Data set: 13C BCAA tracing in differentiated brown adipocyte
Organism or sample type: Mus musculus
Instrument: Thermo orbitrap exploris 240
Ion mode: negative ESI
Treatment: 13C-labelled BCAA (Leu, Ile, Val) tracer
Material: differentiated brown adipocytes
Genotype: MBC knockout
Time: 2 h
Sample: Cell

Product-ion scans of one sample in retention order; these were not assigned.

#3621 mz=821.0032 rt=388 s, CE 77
141.0170:44 246.9813:100 270.9426:4 328.9845:94 352.9450:7 410.9871:36

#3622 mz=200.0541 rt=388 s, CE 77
72.0092:28 74.0248:11 118.0511:100

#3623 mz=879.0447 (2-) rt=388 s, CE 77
223.0201:65 305.0232:100 387.0257:38 469.0283:5

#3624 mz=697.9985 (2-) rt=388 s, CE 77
188.9393:9 204.9707:17 246.9812:44 247.9847:18 270.9425:53 286.9737:12 328.9844:26 329.9879:16 352.9449:100 368.9758:7 369.9793:8 376.9062:8 410.9869:7 434.9480:57 516.9512:39 598.9548:56 680.9573:26 762.9627:8

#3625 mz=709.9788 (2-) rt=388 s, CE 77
188.9394:5 246.9819:5 270.9426:4 294.9037:15 352.9453:4 376.9062:100 377.9103:5 400.8676:5 458.9095:75 459.9137:4 540.9123:37 622.9158:57 623.9196:7 704.9188:56 705.9240:6 786.9214:23

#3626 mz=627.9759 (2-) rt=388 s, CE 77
141.0170:81 188.9391:5 246.9808:6 270.9428:4 294.9037:27 376.9063:100 377.9104:5 434.9503:4 458.9095:55 540.9125:57 541.9173:5 622.9158:61 623.9207:6 704.9192:27

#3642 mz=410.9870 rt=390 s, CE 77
59.0138:69 141.0170:75 164.9782:5 246.9812:100

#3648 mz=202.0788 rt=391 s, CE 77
59.0139:4 61.9884:100 118.0510:13 121.0887:4

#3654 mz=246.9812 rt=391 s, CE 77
59.0139:100 141.0170:39

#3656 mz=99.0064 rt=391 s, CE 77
59.0139:100

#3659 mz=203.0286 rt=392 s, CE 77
61.9884:100 118.0510:11

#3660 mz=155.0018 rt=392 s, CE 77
59.0139:100 73.0296:16 76.9702:12

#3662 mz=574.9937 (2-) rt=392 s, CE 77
141.0170:50 164.9779:4 246.9812:100 328.9843:63

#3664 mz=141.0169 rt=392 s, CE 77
59.0139:100

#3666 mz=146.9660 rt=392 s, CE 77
61.9884:100

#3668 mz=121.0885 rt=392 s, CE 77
40.0193:2 67.9827:1 105.9265:1 121.0886:100

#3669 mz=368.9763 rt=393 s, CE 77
59.0139:76 99.0063:9 141.0171:14 188.9390:5 204.9707:100 246.9809:8 286.9737:6

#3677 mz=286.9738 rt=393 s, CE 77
59.0139:100 99.0064:13 141.0171:7 166.0186:6 204.9707:53

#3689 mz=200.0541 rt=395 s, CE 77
59.0139:7 72.0091:32 74.0248:11 118.0511:100

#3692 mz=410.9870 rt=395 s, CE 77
59.0139:70 141.0170:73 164.9781:6 246.9813:100

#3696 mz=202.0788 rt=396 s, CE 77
59.0139:4 61.9884:100 118.0511:13

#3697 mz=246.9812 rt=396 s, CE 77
59.0138:100 141.0170:40

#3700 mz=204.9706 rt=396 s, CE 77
59.0138:100 99.0064:12

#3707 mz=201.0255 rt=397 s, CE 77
61.9884:100 118.0511:12

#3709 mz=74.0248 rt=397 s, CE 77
74.0248:100

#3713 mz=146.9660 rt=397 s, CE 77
61.9884:100

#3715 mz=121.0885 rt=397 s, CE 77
40.0193:1 61.9884:1 76.0395:1 121.0886:100

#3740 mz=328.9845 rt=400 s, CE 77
59.0139:100 141.0170:80 164.9782:5 246.9813:31

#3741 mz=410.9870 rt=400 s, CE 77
59.0139:71 141.0170:71 164.9780:7 246.9812:100

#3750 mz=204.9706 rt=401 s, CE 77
59.0138:100 99.0064:14

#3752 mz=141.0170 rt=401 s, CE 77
59.0138:100

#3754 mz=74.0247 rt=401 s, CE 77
74.0247:100 74.0602:2

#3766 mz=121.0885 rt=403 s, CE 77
40.9256:1 40.9461:1 103.0640:1 121.0885:100

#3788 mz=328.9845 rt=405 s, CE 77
59.0138:100 141.0170:80 164.9783:5 246.9813:33

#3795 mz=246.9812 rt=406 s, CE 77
59.0138:100 141.0170:39

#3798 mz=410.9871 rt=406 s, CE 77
59.0139:66 141.0170:73 164.9783:5 246.9812:100

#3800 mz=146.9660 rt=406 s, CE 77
61.9884:100 129.0582:6

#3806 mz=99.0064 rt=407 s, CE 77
59.0139:100

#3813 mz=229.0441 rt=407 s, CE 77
61.9884:100 145.0619:21

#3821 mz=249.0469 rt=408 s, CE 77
150.0174:11 167.0438:100

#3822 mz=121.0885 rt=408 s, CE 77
58.9936:1 63.0187:1 64.0336:1 89.9932:1 93.0347:1 121.0886:100

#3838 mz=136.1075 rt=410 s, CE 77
52.0232:1 66.0098:7 70.9709:1 78.9592:2 91.0771:1 94.9807:2 108.0456:11 109.9421:8 113.0278:1 136.1076:100

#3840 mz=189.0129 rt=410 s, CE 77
61.9883:100 104.0353:14

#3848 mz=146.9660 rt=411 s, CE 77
61.9883:100

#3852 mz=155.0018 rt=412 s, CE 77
59.0138:100 76.9701:16

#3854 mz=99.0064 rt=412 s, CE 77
59.0139:100 99.0090:4

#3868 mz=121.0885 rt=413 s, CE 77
47.9182:1 53.9994:1 70.1030:1 76.0394:1 121.0885:100

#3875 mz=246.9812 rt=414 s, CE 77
59.0139:100 141.0170:42 167.0436:16

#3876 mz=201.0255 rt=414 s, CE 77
59.0139:100 157.0360:6 201.0256:10

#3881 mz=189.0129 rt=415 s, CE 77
61.9883:100 104.0353:11

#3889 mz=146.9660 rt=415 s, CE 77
61.9884:100

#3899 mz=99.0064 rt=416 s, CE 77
59.0139:100 99.0090:6

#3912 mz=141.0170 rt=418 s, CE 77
59.0138:100

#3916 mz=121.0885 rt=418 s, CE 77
40.0192:1 56.0833:1 64.9706:1 76.0396:3 85.9737:1 93.0348:1 94.0296:1 121.0886:100

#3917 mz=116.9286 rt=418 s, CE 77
73.0295:100 99.0088:10 99.9258:4 116.9286:16

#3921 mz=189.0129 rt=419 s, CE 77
61.9884:100 104.0353:12

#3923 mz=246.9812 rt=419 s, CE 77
59.0138:100 141.0170:44

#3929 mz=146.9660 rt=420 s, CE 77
61.9884:100

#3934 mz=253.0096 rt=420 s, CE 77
78.9591:100 96.9696:4 171.0065:55

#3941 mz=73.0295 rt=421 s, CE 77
44.9982:3 73.0295:100

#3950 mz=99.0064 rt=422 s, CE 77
59.0138:100

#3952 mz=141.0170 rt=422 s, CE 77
59.0138:100

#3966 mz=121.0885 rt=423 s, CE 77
43.0697:1 44.0120:1 121.0885:100

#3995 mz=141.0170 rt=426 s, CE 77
59.0139:100

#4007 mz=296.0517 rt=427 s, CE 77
78.9591:98 140.0119:53 152.9959:12 214.0486:100

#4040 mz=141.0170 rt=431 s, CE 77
59.0139:100

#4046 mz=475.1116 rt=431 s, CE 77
168.0158:14 197.0390:12 198.8038:13 238.0808:14 257.8458:14 264.0463:15 273.7554:14 305.9924:12 328.0627:100 439.3825:13

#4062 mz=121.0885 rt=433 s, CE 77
93.0347:1 121.0886:100

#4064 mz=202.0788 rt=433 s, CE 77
50.3066:14 57.1471:13 58.6049:13 59.0139:100 60.4169:14 62.5163:13 62.8434:13 79.4432:14 79.5852:12 89.2930:13 101.8648:12 118.3185:11 131.0281:12 149.4586:12

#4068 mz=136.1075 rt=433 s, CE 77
45.0257:10 73.0206:26 73.9965:7 74.0240:25 74.9998:6 78.9591:24 108.0456:6 109.9421:6 118.0139:100 136.1076:47

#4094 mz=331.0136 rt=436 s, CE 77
57.9757:17 71.0139:18 72.0091:4 78.9591:18 93.9911:4 108.0068:4 120.0070:7 152.9960:5 154.0123:95 154.0620:4 171.0066:5 203.0048:4 289.0034:4 331.0139:100

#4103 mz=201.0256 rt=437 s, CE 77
59.0139:100 157.0360:7 201.0253:14

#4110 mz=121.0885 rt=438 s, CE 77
47.5096:1 54.6660:1 64.5831:1 100.9774:1 111.6542:1 121.0886:100

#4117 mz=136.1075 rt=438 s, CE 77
43.0100:4 45.0257:8 66.0098:3 73.0206:20 73.9965:4 74.0239:19 74.9998:6 78.9591:64 92.0345:4 108.0456:13 109.9421:10 118.0139:78 136.1076:100
